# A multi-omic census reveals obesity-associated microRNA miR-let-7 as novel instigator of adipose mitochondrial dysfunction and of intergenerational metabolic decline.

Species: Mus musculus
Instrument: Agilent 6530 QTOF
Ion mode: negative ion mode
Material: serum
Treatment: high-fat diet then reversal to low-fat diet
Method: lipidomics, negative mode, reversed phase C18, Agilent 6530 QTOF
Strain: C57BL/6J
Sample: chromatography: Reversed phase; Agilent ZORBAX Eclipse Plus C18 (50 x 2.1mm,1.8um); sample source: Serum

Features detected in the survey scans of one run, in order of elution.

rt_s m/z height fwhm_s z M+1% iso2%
851 203.108 1.3e3 4 - - -
851 373.210 1.3e3 9 - - -
851 656.889 1.4e3 24 - - -
851 446.203 1.4e3 6 - - -
851 241.100 1.3e3 11 - - -
852 605.008 2.0e3 8 - - -
852 465.020 1.4e3 48 - - -
852 624.975 1.2e3 30 - - -
852 932.996 1.1e3 7 - - -
852 1039.017 1.1e3 7 1 82 -
853 202.038 1.5e3 9 - - -
853 198.049 1.3e3 7 - - -
853 384.938 1.3e3 20 - - -
853 303.006 1.2e3 16 - - -
853 456.031 1.2e3 10 - - -
853 276.997 2.9e3 22 - - -
853 560.999 1.1e3 11 - - -
854 289.030 1.4e3 4 - - -
854 531.014 1.4e3 16 - - -
855 527.996 1.4e3 17 - - -
855 676.990 1.1e3 10 - - -
855 520.970 2.0e3 17 - - -
855 629.024 1.6e3 41 - - -
855 227.204 1.4e3 24 - - -
855 203.105 1.3e3 5 - - -
855 446.206 1.2e3 8 - - -
856 367.034 1.2e3 5 - - -
856 457.004 1.2e3 3 - - -
857 217.126 1.4e3 7 - - -
857 859.019 1.3e3 17 - - -
857 179.061 1.2e3 6 - - -
857 226.985 1.1e3 5 - - -
857 551.221 3.2e3 5 - - -
857 478.993 1.1e3 12 - - -
858 212.101 1.7e3 5 - - -
858 939.008 1.3e3 67 - - -
858 538.031 1.2e3 3 - - -
859 101.006 2.4e3 5 - - -
859 447.019 3.4e3 6 - - -
859 289.026 1.6e3 5 - - -
